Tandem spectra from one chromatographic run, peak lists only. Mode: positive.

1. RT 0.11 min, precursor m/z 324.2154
ABUNDANT, > 20 %	149.020	205.081	279.152
LESS ABUNDANT, 5–20 %	307.238
LOW ABUNDANCE, ≤ 5 %	115.075	121.026	263.979	289.194

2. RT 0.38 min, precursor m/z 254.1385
ABUNDANT, > 20 %	112.896	114.893	219.100	254.138
LESS ABUNDANT, 5–20 %	80.948	98.916	117.070	156.040	163.075	191.105	196.865
LOW ABUNDANCE, ≤ 5 %	96.923	138.906	145.101	173.097

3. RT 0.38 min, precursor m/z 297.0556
ABUNDANT, > 20 %	114.893	116.890	167.084	297.052
LESS ABUNDANT, 5–20 %	96.921	128.985	129.968	129.987	136.937	138.937	152.061	165.070	236.880	238.882
LOW ABUNDANCE, ≤ 5 %	98.919	166.078	196.894	265.155

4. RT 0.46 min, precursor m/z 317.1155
ABUNDANT, > 20 %	136.940	218.943	317.115
LESS ABUNDANT, 5–20 %	234.917
LOW ABUNDANCE, ≤ 5 %	299.138

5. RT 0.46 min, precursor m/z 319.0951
ABUNDANT, > 20 %	136.939	138.937	220.942	319.095
LESS ABUNDANT, 5–20 %	94.930	167.085	218.944	236.914	274.909
LOW ABUNDANCE, ≤ 5 %	138.965	160.901	176.875	176.932	226.220	279.038

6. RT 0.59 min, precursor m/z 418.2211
ABUNDANT, > 20 %	119.086	120.089	121.093	418.220
LESS ABUNDANT, 5–20 %	122.095
LOW ABUNDANCE, ≤ 5 %	135.078	136.083	400.218

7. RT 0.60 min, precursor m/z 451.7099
ABUNDANT, > 20 %	416.319

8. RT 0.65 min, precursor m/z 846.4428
ABUNDANT, > 20 %	415.212	432.238	846.444
LESS ABUNDANT, 5–20 %	119.085	281.138
LOW ABUNDANCE, ≤ 5 %	135.080

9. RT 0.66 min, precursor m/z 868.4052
ABUNDANT, > 20 %	453.167	454.171

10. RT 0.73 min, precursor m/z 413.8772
ABUNDANT, > 20 %	119.085	133.064	263.129	397.203
LESS ABUNDANT, 5–20 %	100.110	120.089	134.068	135.081	199.107	279.125	280.126	285.141	313.117	341.196	369.183	379.284	396.187	397.231

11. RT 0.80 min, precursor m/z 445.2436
ABUNDANT, > 20 %	59.063	445.247
LOW ABUNDANCE, ≤ 5 %	59.083	119.085	120.091	149.098	271.206	325.193	374.300	392.317	409.299	427.276	427.321

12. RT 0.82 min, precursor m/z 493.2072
ABUNDANT, > 20 %	331.131	395.103	433.155	451.164	493.213
LESS ABUNDANT, 5–20 %	175.015	377.092	387.193
LOW ABUNDANCE, ≤ 5 %	165.031	231.077	275.068	321.028	339.040	448.208

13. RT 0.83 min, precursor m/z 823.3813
ABUNDANT, > 20 %	437.194	823.379
LESS ABUNDANT, 5–20 %	409.175

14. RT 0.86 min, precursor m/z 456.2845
ABUNDANT, > 20 %	88.113	456.288
LESS ABUNDANT, 5–20 %	403.321	421.331	439.331
LOW ABUNDANCE, ≤ 5 %	59.063	88.077	133.085	156.137	245.229	279.233	375.323	385.309	454.698

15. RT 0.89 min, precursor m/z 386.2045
ABUNDANT, > 20 %	313.120	369.183
LESS ABUNDANT, 5–20 %	83.050	133.065	175.015	257.058	386.209
LOW ABUNDANCE, ≤ 5 %	134.067	145.101	173.095	201.127	227.045	252.131

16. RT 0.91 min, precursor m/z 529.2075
ABUNDANT, > 20 %	409.176	473.147	529.210

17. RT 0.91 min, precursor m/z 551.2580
ABUNDANT, > 20 %	551.265
LESS ABUNDANT, 5–20 %	59.064	453.168	491.132
LOW ABUNDANCE, ≤ 5 %	137.068	385.170	437.195	453.199	473.145	491.302	493.212	495.206	497.364	509.316	513.113	513.184	516.387	533.385

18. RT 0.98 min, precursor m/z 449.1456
ABUNDANT, > 20 %	337.023	393.085	413.341	431.352	449.147
LESS ABUNDANT, 5–20 %	133.064	260.990	389.339	403.356
LOW ABUNDANCE, ≤ 5 %	147.119	163.015	175.113	211.147	303.231	315.104	367.334	387.328	395.325

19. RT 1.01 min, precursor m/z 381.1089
ABUNDANT, > 20 %	381.109
LESS ABUNDANT, 5–20 %	363.258
LOW ABUNDANCE, ≤ 5 %	97.067	102.133	109.101	133.067	185.097	260.954	260.968	278.970	298.956	320.959	321.142	322.988	339.970	345.277	363.326	364.181

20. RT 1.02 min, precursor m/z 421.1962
ABUNDANT, > 20 %	421.199
LOW ABUNDANCE, ≤ 5 %	153.070	256.961	257.002	275.011	287.131	300.990	338.967	341.276	361.154	385.308	403.323	403.356

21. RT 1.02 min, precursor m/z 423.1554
ABUNDANT, > 20 %	423.158
LOW ABUNDANCE, ≤ 5 %	60.090	85.030	86.038	95.087	293.036	321.208	349.098	350.100	362.898	391.306	405.160	406.167

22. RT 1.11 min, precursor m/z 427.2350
ABUNDANT, > 20 %	59.062	427.235
LESS ABUNDANT, 5–20 %	119.085	344.986	385.176
LOW ABUNDANCE, ≤ 5 %	133.065	262.981	273.050	293.142	321.262	324.329	329.114	335.178	345.239	367.145	367.215	395.182	409.312

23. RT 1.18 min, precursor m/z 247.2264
ABUNDANT, > 20 %	71.088	85.104	104.993	127.954	155.084	173.132	186.988	187.028	188.094
LESS ABUNDANT, 5–20 %	98.975

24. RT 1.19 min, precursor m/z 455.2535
ABUNDANT, > 20 %	59.063	119.085	395.348	401.342	419.349	455.254
LESS ABUNDANT, 5–20 %	279.123	335.151	367.356	377.343	391.354	397.192	437.354
LOW ABUNDANCE, ≤ 5 %	391.374	395.146

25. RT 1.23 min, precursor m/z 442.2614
ABUNDANT, > 20 %	263.128	397.198	442.256
LESS ABUNDANT, 5–20 %	85.031	88.113	119.085	133.064	135.082	207.098	425.328
LOW ABUNDANCE, ≤ 5 %	199.109

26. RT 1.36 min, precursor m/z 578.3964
ABUNDANT, > 20 %	520.338
LESS ABUNDANT, 5–20 %	184.072	502.330	578.392
LOW ABUNDANCE, ≤ 5 %	104.108	451.168	533.268	561.266

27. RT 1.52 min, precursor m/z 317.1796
ABUNDANT, > 20 %	317.180
LESS ABUNDANT, 5–20 %	256.964
LOW ABUNDANCE, ≤ 5 %	56.964	97.964	98.975	105.000	119.017	124.988	133.031	167.035	168.045	175.149	196.920	197.052	209.081	256.990	274.981	315.164

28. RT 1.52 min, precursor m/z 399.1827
ABUNDANT, > 20 %	399.181
LESS ABUNDANT, 5–20 %	256.963	296.291	299.162	338.965	357.166
LOW ABUNDANCE, ≤ 5 %	85.030	98.981	101.101	119.084	199.072	199.148	208.101	274.972	293.248	356.975	381.325	382.311

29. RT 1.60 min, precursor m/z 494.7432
ABUNDANT, > 20 %	184.074	375.183	434.364	435.168	435.190
LESS ABUNDANT, 5–20 %	393.196	431.191	464.264	477.391	478.330
LOW ABUNDANCE, ≤ 5 %	293.177

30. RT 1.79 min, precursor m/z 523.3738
ABUNDANT, > 20 %	104.107	184.073	185.076	505.350
LESS ABUNDANT, 5–20 %	105.110	124.999
LOW ABUNDANCE, ≤ 5 %	86.097	258.110	340.294	446.276	521.675

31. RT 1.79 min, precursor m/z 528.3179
ABUNDANT, > 20 %	104.107	469.289	528.322
LESS ABUNDANT, 5–20 %	184.072	339.290	345.299	425.265	478.331	498.780	504.343
LOW ABUNDANCE, ≤ 5 %	86.097	161.018	185.076	289.271	313.278	340.292	457.198	487.203

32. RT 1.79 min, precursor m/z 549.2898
ABUNDANT, > 20 %	184.074	549.286
LESS ABUNDANT, 5–20 %	59.064	119.085	185.077	297.134	324.275	325.208	489.312	490.242	505.348	531.423
LOW ABUNDANCE, ≤ 5 %	59.076	86.096	162.953	240.168	489.242	531.446

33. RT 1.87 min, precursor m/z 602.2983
ABUNDANT, > 20 %	485.262	544.338	602.296
LESS ABUNDANT, 5–20 %	543.272
LOW ABUNDANCE, ≤ 5 %	104.106	146.977	320.198	321.197	339.206	339.288	377.199	378.198	419.274	439.346	483.703	519.082	584.367

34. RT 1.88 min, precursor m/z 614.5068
ABUNDANT, > 20 %	133.085	415.254
LESS ABUNDANT, 5–20 %	89.060	177.111	221.137	371.227	597.458
LOW ABUNDANCE, ≤ 5 %	265.165	309.191	327.201

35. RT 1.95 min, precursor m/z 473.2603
ABUNDANT, > 20 %	473.262
LESS ABUNDANT, 5–20 %	59.061	327.290
LOW ABUNDANCE, ≤ 5 %	146.979	325.214	353.233	455.355

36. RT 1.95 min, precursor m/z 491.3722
ABUNDANT, > 20 %	229.001	435.169	491.370
LESS ABUNDANT, 5–20 %	165.029	183.040	211.130	271.147	379.108
LOW ABUNDANCE, ≤ 5 %	117.010	147.019	159.021	215.082	239.161	303.229	323.102	379.166	403.354	435.228

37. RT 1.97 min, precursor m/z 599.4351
ABUNDANT, > 20 %	319.195	337.206	575.415	599.438
LESS ABUNDANT, 5–20 %	104.105	219.171	470.229	526.284	539.352
LOW ABUNDANCE, ≤ 5 %	59.063	60.082	297.241	321.240	371.222	372.232	512.363	582.359

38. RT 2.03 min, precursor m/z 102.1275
ABUNDANT, > 20 %	60.047	60.084	102.129
LOW ABUNDANCE, ≤ 5 %	58.067	59.897	74.098

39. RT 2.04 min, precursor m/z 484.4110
ABUNDANT, > 20 %	284.179	285.180	484.412
LESS ABUNDANT, 5–20 %	89.061	133.086	134.089	283.175	467.384
LOW ABUNDANCE, ≤ 5 %	90.064	104.107	105.111	135.092	177.112	178.117	179.118	184.073	195.118	482.813

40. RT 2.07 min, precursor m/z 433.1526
ABUNDANT, > 20 %	433.154
LESS ABUNDANT, 5–20 %	147.116	244.997	279.115	321.029	335.178	377.092
LOW ABUNDANCE, ≤ 5 %	57.072	147.021	159.079	163.015	193.039	215.142	223.052	241.061	271.206	318.197	416.211

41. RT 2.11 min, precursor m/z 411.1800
ABUNDANT, > 20 %	133.064	411.178
LESS ABUNDANT, 5–20 %	296.183
LOW ABUNDANCE, ≤ 5 %	105.069	119.084	135.081	159.115	277.104	304.691	304.698	310.171	327.074	379.312	393.323

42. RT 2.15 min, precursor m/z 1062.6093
ABUNDANT, > 20 %	532.336	1062.606
LESS ABUNDANT, 5–20 %	473.268	553.256	554.257
LOW ABUNDANCE, ≤ 5 %	530.355	1002.573

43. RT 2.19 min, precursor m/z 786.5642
ABUNDANT, > 20 %	256.300
LESS ABUNDANT, 5–20 %	184.074
LOW ABUNDANCE, ≤ 5 %	193.123	483.240	617.310

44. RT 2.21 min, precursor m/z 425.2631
ABUNDANT, > 20 %	425.265
LESS ABUNDANT, 5–20 %	365.242	389.345	407.350
LOW ABUNDANCE, ≤ 5 %	291.127	365.343	408.339

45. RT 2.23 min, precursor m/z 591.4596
ABUNDANT, > 20 %	591.458
LESS ABUNDANT, 5–20 %	59.062	339.250
LOW ABUNDANCE, ≤ 5 %	60.066	120.089	289.147	307.155	311.220	474.266	513.317	531.165	531.334	532.273	533.340	559.396	573.453	589.425

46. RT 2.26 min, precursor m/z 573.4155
ABUNDANT, > 20 %	453.183	573.415
LESS ABUNDANT, 5–20 %	471.192	553.257
LOW ABUNDANCE, ≤ 5 %	184.074	261.045	317.186	341.314	419.182	513.147	513.203	513.240	513.320	531.327	532.173	555.430	555.467	571.596

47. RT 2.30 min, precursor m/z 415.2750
ABUNDANT, > 20 %	295.194	313.204
LESS ABUNDANT, 5–20 %	119.085	331.215	355.215	355.251
LOW ABUNDANCE, ≤ 5 %	373.226	373.261

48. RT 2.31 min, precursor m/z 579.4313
ABUNDANT, > 20 %	301.141	301.211	579.435
LESS ABUNDANT, 5–20 %	561.479
LOW ABUNDANCE, ≤ 5 %	185.117	519.213	519.304	534.296	543.478

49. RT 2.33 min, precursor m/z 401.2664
ABUNDANT, > 20 %	401.266
LESS ABUNDANT, 5–20 %	341.095
LOW ABUNDANCE, ≤ 5 %	88.111	152.064	183.019	312.294	319.164	319.260	366.349	384.322

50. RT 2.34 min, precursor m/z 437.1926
ABUNDANT, > 20 %	377.198	437.194
LESS ABUNDANT, 5–20 %	261.042	295.194	377.130	395.209
LOW ABUNDANCE, ≤ 5 %	217.053	256.967	261.087	279.053	303.127	313.205	355.281	377.304	385.307	395.242	402.336	419.357

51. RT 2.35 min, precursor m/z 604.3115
ABUNDANT, > 20 %	487.276	546.352	604.313
LOW ABUNDANCE, ≤ 5 %	74.097	104.109	146.981	321.213	340.229	341.307

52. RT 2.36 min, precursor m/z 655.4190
ABUNDANT, > 20 %	655.421
LESS ABUNDANT, 5–20 %	301.143	301.207	377.262	399.251
LOW ABUNDANCE, ≤ 5 %	59.064	375.191	506.369	513.278	524.365	524.375	595.280

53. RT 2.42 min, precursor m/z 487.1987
ABUNDANT, > 20 %	487.201
LESS ABUNDANT, 5–20 %	219.054	341.308
LOW ABUNDANCE, ≤ 5 %	146.982	307.233	307.251	325.243	353.125	367.255	367.292	427.292	443.246	469.404

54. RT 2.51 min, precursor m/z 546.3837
ABUNDANT, > 20 %	487.281
LESS ABUNDANT, 5–20 %	104.108	146.982	341.306
LOW ABUNDANCE, ≤ 5 %	443.255	544.601

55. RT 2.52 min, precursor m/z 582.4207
ABUNDANT, > 20 %	524.371
LESS ABUNDANT, 5–20 %	184.073	441.765	487.278	506.365	526.185	582.425
LOW ABUNDANCE, ≤ 5 %	104.108	219.176	300.288	341.305

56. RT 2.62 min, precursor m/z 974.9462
ABUNDANT, > 20 %	637.307	659.288	974.961
LESS ABUNDANT, 5–20 %	581.243	638.310	654.333	660.292
LOW ABUNDANCE, ≤ 5 %	582.247	655.334	966.449	966.949

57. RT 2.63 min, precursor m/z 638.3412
ABUNDANT, > 20 %	526.186	581.245	582.248
LESS ABUNDANT, 5–20 %	337.025	338.028	393.088	394.092	470.123	525.182
LOW ABUNDANCE, ≤ 5 %	469.119	636.259

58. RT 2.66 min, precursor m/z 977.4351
ABUNDANT, > 20 %	659.288	977.439
LESS ABUNDANT, 5–20 %	660.292
LOW ABUNDANCE, ≤ 5 %	659.788

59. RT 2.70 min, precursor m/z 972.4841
ABUNDANT, > 20 %	637.304	638.308	654.331
LESS ABUNDANT, 5–20 %	581.241	655.334	972.479
LOW ABUNDANCE, ≤ 5 %	525.179	582.245

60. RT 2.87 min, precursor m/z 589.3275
ABUNDANT, > 20 %	59.062	589.328
LOW ABUNDANCE, ≤ 5 %	531.274

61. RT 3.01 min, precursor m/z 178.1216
ABUNDANT, > 20 %	91.056	119.049	178.121
LESS ABUNDANT, 5–20 %	134.099
LOW ABUNDANCE, ≤ 5 %	88.022

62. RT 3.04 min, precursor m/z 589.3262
ABUNDANT, > 20 %	59.062	589.328
LOW ABUNDANCE, ≤ 5 %	119.088	429.370

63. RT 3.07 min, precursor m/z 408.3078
ABUNDANT, > 20 %	221.175	250.178	266.173	362.303	408.311
LESS ABUNDANT, 5–20 %	81.019	94.027	164.103	178.119	195.122	206.149	222.183	236.164	391.343	406.292
LOW ABUNDANCE, ≤ 5 %	150.088	220.169	406.306

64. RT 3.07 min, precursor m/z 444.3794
ABUNDANT, > 20 %	59.062	342.238	444.377
LESS ABUNDANT, 5–20 %	323.229	324.232	381.368	395.320	402.261	427.347	427.383
LOW ABUNDANCE, ≤ 5 %	55.055	88.112	100.112	102.131	185.116	328.224	345.273	384.279

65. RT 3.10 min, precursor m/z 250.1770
ABUNDANT, > 20 %	250.177
LOW ABUNDANCE, ≤ 5 %	134.056

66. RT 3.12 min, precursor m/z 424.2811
ABUNDANT, > 20 %	323.225	341.236
LESS ABUNDANT, 5–20 %	359.250	383.248
LOW ABUNDANCE, ≤ 5 %	237.152	364.252	401.293

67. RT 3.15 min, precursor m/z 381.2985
ABUNDANT, > 20 %	381.297
LESS ABUNDANT, 5–20 %	323.222	341.236	363.324
LOW ABUNDANCE, ≤ 5 %	57.074	102.128	121.100	149.133	157.102	185.095	223.205	260.957	293.245	321.212	349.263	363.199	364.316

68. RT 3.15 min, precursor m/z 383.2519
ABUNDANT, > 20 %	323.225	341.237	383.253
LESS ABUNDANT, 5–20 %	301.142	359.244

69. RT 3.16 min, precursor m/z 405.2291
ABUNDANT, > 20 %	323.225	341.236	405.229
LESS ABUNDANT, 5–20 %	327.286	345.218
LOW ABUNDANCE, ≤ 5 %	67.057	81.070	123.118	133.096	173.134	253.251	277.301	279.232	345.300	359.251	364.257	376.287	382.263

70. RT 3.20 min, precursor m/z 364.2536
ABUNDANT, > 20 %	323.226	329.297	341.237	347.306
LESS ABUNDANT, 5–20 %	254.258	255.259	327.290	328.295	359.246	364.254
LOW ABUNDANCE, ≤ 5 %	57.072	71.088	86.105	150.028	151.096	253.252	273.270	346.192

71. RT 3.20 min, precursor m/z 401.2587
ABUNDANT, > 20 %	165.075	167.084	312.298	323.225	341.094	360.257	364.866	384.321
LESS ABUNDANT, 5–20 %	228.098	311.291	311.307	360.219	401.256
LOW ABUNDANCE, ≤ 5 %	59.064	88.112	251.231	277.158

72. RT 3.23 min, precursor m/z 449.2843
ABUNDANT, > 20 %	367.282	389.260	449.285
LESS ABUNDANT, 5–20 %	104.992	407.262
LOW ABUNDANCE, ≤ 5 %	59.061	315.227	431.355

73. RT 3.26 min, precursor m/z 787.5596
ABUNDANT, > 20 %	443.268	727.539	787.561
LESS ABUNDANT, 5–20 %	184.073	309.212	327.222	383.246	401.256	503.194	635.494	653.503	695.508	727.456
LOW ABUNDANCE, ≤ 5 %	443.349	618.311	667.519	705.453	705.476

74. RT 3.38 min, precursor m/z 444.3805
ABUNDANT, > 20 %	59.062	199.168	324.227	367.315
LESS ABUNDANT, 5–20 %	88.113	323.227	342.242	384.245	427.309	427.372
LOW ABUNDANCE, ≤ 5 %	133.066

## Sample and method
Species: Homo sapiens
Preparation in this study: Serum lipid extraction.
Sample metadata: clinical group: secondary progressive multiple sclerosis; material: serum; method: LC-QTOF positive mode
Dataset: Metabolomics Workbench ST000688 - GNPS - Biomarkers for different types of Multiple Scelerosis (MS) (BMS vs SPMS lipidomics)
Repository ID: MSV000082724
